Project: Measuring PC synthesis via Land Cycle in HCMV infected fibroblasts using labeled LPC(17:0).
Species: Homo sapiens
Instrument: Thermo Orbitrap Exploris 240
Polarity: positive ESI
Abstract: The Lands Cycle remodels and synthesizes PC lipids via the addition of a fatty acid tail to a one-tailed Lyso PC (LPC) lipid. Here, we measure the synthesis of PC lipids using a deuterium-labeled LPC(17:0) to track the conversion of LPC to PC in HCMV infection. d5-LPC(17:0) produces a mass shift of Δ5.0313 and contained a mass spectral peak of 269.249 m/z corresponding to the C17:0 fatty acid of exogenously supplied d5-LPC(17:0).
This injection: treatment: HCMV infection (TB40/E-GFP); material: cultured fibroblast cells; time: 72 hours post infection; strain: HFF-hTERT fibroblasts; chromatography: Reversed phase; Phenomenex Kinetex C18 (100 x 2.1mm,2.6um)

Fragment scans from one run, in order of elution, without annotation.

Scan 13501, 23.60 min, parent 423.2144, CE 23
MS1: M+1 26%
Ion m/z	53.928	93.088	101.063	118.944	229.091	284.194	289.813	317.224	373.296	423.214
rel_int	10	11	11	10	12	9	9	11	11	100

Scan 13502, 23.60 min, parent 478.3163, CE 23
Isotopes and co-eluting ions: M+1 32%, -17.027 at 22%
Ion m/z	58.007	65.926	315.785	390.456
rel_int	87	76	98	100

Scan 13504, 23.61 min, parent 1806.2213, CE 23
Ion m/z	172.508	185.038	199.177	203.588	270.579	577.552	1070.815	1433.873
rel_int	95	100	76	83	81	95	93	95

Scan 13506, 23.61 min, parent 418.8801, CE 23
Ion m/z	92.027	107.015	131.995	140.992	142.874	175.089	217.001	337.754	412.237
rel_int	86	87	94	100	90	81	90	86	92

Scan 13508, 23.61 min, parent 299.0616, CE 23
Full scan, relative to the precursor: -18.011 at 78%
Ion m/z	51.065	169.004	211.774	225.127	299.062
rel_int	56	55	66	100	94

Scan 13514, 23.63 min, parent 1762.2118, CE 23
Ion m/z	158.107	168.731	184.816	188.430	289.234	340.340	366.920	895.715	969.281	1429.337	1438.096
rel_int	88	84	82	100	90	78	94	99	78	91	89

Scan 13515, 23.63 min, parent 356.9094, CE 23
Ion m/z	51.003	60.992	155.062	233.933	292.729	312.735	348.326
rel_int	91	82	100	83	87	77	86

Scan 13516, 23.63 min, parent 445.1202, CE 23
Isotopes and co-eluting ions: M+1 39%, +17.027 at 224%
Ion m/z	63.065	86.921	93.874	157.880	330.773	332.326	359.029	387.446
rel_int	42	37	42	49	45	49	100	41

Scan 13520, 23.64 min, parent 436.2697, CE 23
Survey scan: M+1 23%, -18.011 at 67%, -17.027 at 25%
Ion m/z	58.898	106.968	107.140	145.952	201.243	225.777	236.111	289.719	417.449
rel_int	86	83	84	94	77	78	82	79	100

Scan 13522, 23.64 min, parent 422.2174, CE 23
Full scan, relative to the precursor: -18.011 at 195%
Ion m/z	54.470	68.448	70.630	94.458	111.440	149.858	168.717	230.479	256.939
rel_int	65	100	89	80	75	69	73	74	75

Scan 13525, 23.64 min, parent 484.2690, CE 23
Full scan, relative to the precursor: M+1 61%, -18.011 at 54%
Ion m/z	86.021	103.985	110.098	172.156	178.210	301.685	308.010	484.275
rel_int	36	38	38	38	45	43	39	100

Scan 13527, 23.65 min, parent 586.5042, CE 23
Ion m/z	63.028	99.119	207.201	232.018	239.992	260.032	341.263	378.427	417.203
rel_int	75	93	78	77	75	82	87	73	100

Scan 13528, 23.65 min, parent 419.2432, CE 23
Ion m/z	61.926	106.026	131.031	141.112	162.074	216.206	358.079
rel_int	84	82	78	100	89	87	97

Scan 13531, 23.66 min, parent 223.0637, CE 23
Ion m/z	132.166	168.027	223.064
rel_int	20	19	100

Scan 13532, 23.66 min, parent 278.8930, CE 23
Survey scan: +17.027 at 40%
Ion m/z	66.931	228.036	269.846
rel_int	78	100	80

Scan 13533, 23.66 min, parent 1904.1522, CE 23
Ion m/z	173.621	180.840	421.264	1474.596
rel_int	88	94	97	100

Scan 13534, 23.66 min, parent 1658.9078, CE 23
Ion m/z	237.240	239.620	297.068	659.224
rel_int	100	87	83	84

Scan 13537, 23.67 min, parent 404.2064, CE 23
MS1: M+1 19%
Ion m/z	50.126	52.101	54.512	57.998	64.426	70.704	77.484	113.242	286.158
rel_int	83	76	75	86	100	66	79	89	85

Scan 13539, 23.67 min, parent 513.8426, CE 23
Ion m/z	59.134	66.126	66.977	70.032	75.158	79.345	81.615	95.427	105.694	150.277	229.725
rel_int	92	85	75	78	73	77	89	90	81	81	100

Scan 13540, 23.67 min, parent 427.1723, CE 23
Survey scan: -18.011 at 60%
Ion m/z	111.929	154.023	163.930	175.065	427.173
rel_int	24	21	23	23	100

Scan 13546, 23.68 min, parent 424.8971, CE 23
Ion m/z	152.183	230.748	313.211	402.800
rel_int	100	90	99	89

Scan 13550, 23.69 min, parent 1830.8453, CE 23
Ion m/z	155.239	222.382	237.940	404.000	651.848	664.893	668.053
rel_int	77	82	78	91	89	100	100

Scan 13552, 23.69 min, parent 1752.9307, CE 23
Ion m/z	160.981	203.017	209.514	235.843	505.248	764.141	976.985	1190.668	1463.511
rel_int	100	94	89	92	81	85	96	86	92

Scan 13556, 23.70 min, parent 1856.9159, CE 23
Ion m/z	177.752	263.109	372.218	574.324	1183.328	1492.960
rel_int	87	75	83	78	87	100

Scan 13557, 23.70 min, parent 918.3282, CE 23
Ion m/z	273.204	352.068	556.113	695.550	719.030	764.252	893.336
rel_int	87	84	87	100	79	99	95

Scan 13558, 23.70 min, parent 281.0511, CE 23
Ion m/z	60.924	185.050	272.105	278.188	281.051
rel_int	53	55	60	62	100

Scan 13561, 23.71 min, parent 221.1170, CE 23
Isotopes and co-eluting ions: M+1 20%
Ion m/z	80.048	90.977	145.996	178.876	180.101	221.117
rel_int	7	52	9	8	9	100

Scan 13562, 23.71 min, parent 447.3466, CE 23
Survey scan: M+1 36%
Ion m/z	51.617	59.684	62.331	65.890	77.354	92.812	99.219	123.344	140.382	181.376
rel_int	90	69	69	100	79	90	72	80	84	77

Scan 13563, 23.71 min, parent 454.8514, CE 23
Ion m/z	81.918	202.139	234.210	351.434
rel_int	84	100	82	79

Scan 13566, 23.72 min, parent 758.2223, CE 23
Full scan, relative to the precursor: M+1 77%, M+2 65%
Ion m/z	149.045	167.056	202.066	221.085	225.042	234.857	239.095	281.051	295.103	299.062	300.976	341.018	355.070	359.028	415.037	429.089	503.108	758.224
rel_int	8	11	8	13	8	5	21	38	8	100	5	9	37	36	34	65	59	10
